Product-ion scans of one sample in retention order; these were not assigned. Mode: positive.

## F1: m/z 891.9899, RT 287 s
x=136.0734 y=50
x=169.1312 y=18
x=181.0942 y=31
x=183.1467 y=13
x=197.1254 y=18
x=211.1412 y=13
x=258.1048 y=13
x=264.1303 y=9
x=275.0986 y=15
x=292.1249 y=88
x=293.1279 y=14
x=310.2070 y=9
x=326.1658 y=7
x=342.2343 y=40
x=343.2363 y=8
x=421.1659 y=65
x=422.1688 y=14
x=617.2858 y=13
x=681.4095 y=30
x=681.9110 y=25
x=682.4113 y=11
x=730.3681 y=19
x=731.3698 y=8
x=745.9303 y=11
x=746.4300 y=8
x=787.3898 y=8
x=825.9443 y=9
x=891.9894 y=100

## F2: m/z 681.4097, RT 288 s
x=70.0657 y=12
x=86.0953 y=17
x=169.1313 y=100
x=170.1344 y=11
x=183.1471 y=37
x=185.1623 y=51
x=197.1256 y=67
x=198.1286 y=11
x=211.1423 y=32
x=213.1572 y=18
x=231.1680 y=41
x=310.2072 y=13
x=342.2343 y=25
x=367.2292 y=11
x=404.7189 y=22
x=441.3024 y=18
x=461.2605 y=19
x=461.7651 y=9
x=462.2718 y=15
x=462.7739 y=11
x=510.7978 y=46
x=511.2989 y=27
x=517.8008 y=9
x=553.3397 y=9
x=567.3367 y=20
x=567.8348 y=12
x=623.8795 y=11
x=681.4080 y=35

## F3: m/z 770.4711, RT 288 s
x=199.1415 y=10
x=245.1237 y=5
x=279.1657 y=4
x=342.1767 y=3
x=360.1874 y=4
x=376.2191 y=12
x=377.2212 y=3
x=473.2695 y=100
x=474.2729 y=29
x=475.2751 y=6
x=572.3375 y=6
x=770.4705 y=6

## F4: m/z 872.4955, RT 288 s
x=183.1474 y=32
x=226.1523 y=51
x=245.1257 y=28
x=246.1787 y=21
x=296.1924 y=35
x=312.1858 y=24
x=314.1818 y=22
x=342.1762 y=52
x=360.1851 y=21
x=427.2583 y=21
x=440.2458 y=27
x=455.2607 y=38
x=468.2755 y=26
x=471.3232 y=100
x=472.2870 y=33
x=473.2704 y=53
x=523.2797 y=33
x=541.2899 y=77
x=549.3158 y=50
x=549.8169 y=51
x=583.3152 y=67
x=584.3194 y=24
x=737.4084 y=33
x=836.4713 y=40
x=840.4686 y=81
x=840.9689 y=64
x=841.4661 y=39
x=872.4965 y=92

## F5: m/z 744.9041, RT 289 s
x=70.0651 y=10
x=169.1312 y=80
x=170.1342 y=10
x=197.1257 y=19
x=229.1514 y=100
x=230.1548 y=13
x=241.0784 y=6
x=255.0946 y=4
x=310.2061 y=7
x=338.1301 y=62
x=339.1337 y=11
x=367.2276 y=5
x=393.2180 y=4
x=409.2030 y=47
x=410.2083 y=11
x=410.2429 y=7
x=437.1972 y=57
x=438.2008 y=15
x=526.8089 y=5
x=550.2797 y=14
x=551.2843 y=5
x=607.2995 y=6
x=624.8690 y=12
x=625.3703 y=8
x=683.3878 y=6
x=686.3897 y=12
x=687.3937 y=4
x=711.3835 y=6

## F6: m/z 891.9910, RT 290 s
x=136.0742 y=59
x=169.1309 y=19
x=181.0945 y=38
x=183.1473 y=16
x=197.1259 y=19
x=211.1409 y=17
x=258.1046 y=15
x=264.1297 y=9
x=275.0986 y=16
x=292.1252 y=100
x=293.1285 y=18
x=310.2076 y=12
x=342.2347 y=45
x=343.2365 y=9
x=404.1410 y=7
x=421.1664 y=75
x=422.1689 y=18
x=518.2186 y=7
x=617.2843 y=17
x=681.4087 y=31
x=681.9099 y=24
x=682.4125 y=11
x=730.3675 y=21
x=731.3729 y=7
x=745.9329 y=10
x=746.4294 y=10
x=825.9454 y=8
x=891.9909 y=76

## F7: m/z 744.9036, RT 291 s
x=70.0652 y=10
x=126.0518 y=6
x=155.0790 y=6
x=169.1317 y=74
x=170.1344 y=10
x=186.0709 y=6
x=197.1248 y=18
x=204.0826 y=6
x=229.1519 y=100
x=230.1538 y=9
x=245.1268 y=7
x=310.1367 y=6
x=310.2078 y=6
x=338.1305 y=54
x=339.1327 y=10
x=342.1811 y=6
x=342.2344 y=7
x=409.2021 y=43
x=410.2057 y=11
x=410.2452 y=9
x=437.1987 y=46
x=438.1997 y=12
x=455.2585 y=6
x=550.2803 y=14
x=607.3018 y=7
x=624.8683 y=10
x=625.3690 y=7
x=686.3912 y=9

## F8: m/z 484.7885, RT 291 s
x=70.0649 y=18
x=120.0786 y=17
x=132.0999 y=18
x=169.1317 y=22
x=171.1106 y=21
x=195.1113 y=8
x=197.1256 y=33
x=199.1048 y=35
x=199.1419 y=7
x=217.1314 y=8
x=245.1262 y=6
x=279.1654 y=13
x=280.1607 y=15
x=296.1924 y=35
x=297.1843 y=10
x=298.1718 y=82
x=299.1758 y=16
x=342.1768 y=9
x=369.2448 y=23
x=376.2199 y=7
x=379.2291 y=10
x=395.2596 y=14
x=397.2398 y=100
x=398.2441 y=27
x=468.3124 y=12
x=473.2686 y=12
x=474.2737 y=6
x=478.2960 y=13

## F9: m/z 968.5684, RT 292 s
x=197.1258 y=3
x=296.1925 y=4
x=298.1718 y=9
x=369.2440 y=3
x=376.2182 y=4
x=397.2394 y=23
x=398.2415 y=5
x=468.3124 y=5
x=473.2699 y=100
x=474.2729 y=29
x=475.2756 y=4
x=478.2966 y=4
x=496.3068 y=32
x=497.3097 y=8
x=572.3370 y=6
x=593.3588 y=4
x=968.5694 y=34

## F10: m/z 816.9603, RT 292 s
x=116.0689 y=18
x=211.1413 y=12
x=226.1154 y=43
x=227.0991 y=44
x=242.1462 y=19
x=244.1250 y=13
x=245.1233 y=15
x=314.1817 y=15
x=342.1775 y=52
x=343.1797 y=11
x=427.2672 y=22
x=440.2437 y=16
x=455.2600 y=57
x=456.2671 y=14
x=468.2725 y=19
x=472.2860 y=22
x=516.8030 y=16
x=517.3012 y=14
x=523.2798 y=23
x=541.2913 y=57
x=542.2925 y=17
x=555.3261 y=13
x=583.3154 y=100
x=584.3198 y=45
x=681.3547 y=12
x=698.3785 y=80
x=699.3813 y=36
x=737.4143 y=18

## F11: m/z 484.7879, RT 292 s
x=70.0646 y=44
x=72.0818 y=8
x=86.0956 y=25
x=120.0777 y=33
x=132.0999 y=14
x=136.0731 y=8
x=169.1308 y=19
x=171.1110 y=21
x=197.1252 y=45
x=199.1055 y=43
x=199.1398 y=10
x=217.1316 y=28
x=229.1526 y=8
x=245.1244 y=15
x=279.1671 y=19
x=280.1629 y=20
x=296.1926 y=43
x=297.1876 y=17
x=298.1718 y=99
x=299.1749 y=15
x=342.1736 y=8
x=369.2434 y=32
x=395.2602 y=19
x=397.2401 y=100
x=398.2425 y=24
x=468.3098 y=21
x=473.2698 y=16
x=478.2968 y=13

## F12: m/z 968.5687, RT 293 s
x=197.1249 y=3
x=296.1934 y=5
x=298.1739 y=9
x=369.2444 y=3
x=376.2178 y=5
x=397.2390 y=24
x=398.2417 y=6
x=468.3123 y=5
x=473.2699 y=100
x=474.2737 y=28
x=475.2750 y=5
x=496.3066 y=33
x=497.3091 y=10
x=572.3372 y=7
x=593.3583 y=4
x=968.5683 y=31

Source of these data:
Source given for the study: food fermentation metagenome
Mass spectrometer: maXis
Preparation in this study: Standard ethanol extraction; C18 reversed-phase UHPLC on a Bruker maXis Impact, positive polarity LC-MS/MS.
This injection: extract: ethanol; material: natural cheese; food category: Cheese_goat_semi_hard_or_soft; method: C18 RP-UHPLC, positive, maXis Impact
Project: GFOP - Food - Plate7 cheese
Repository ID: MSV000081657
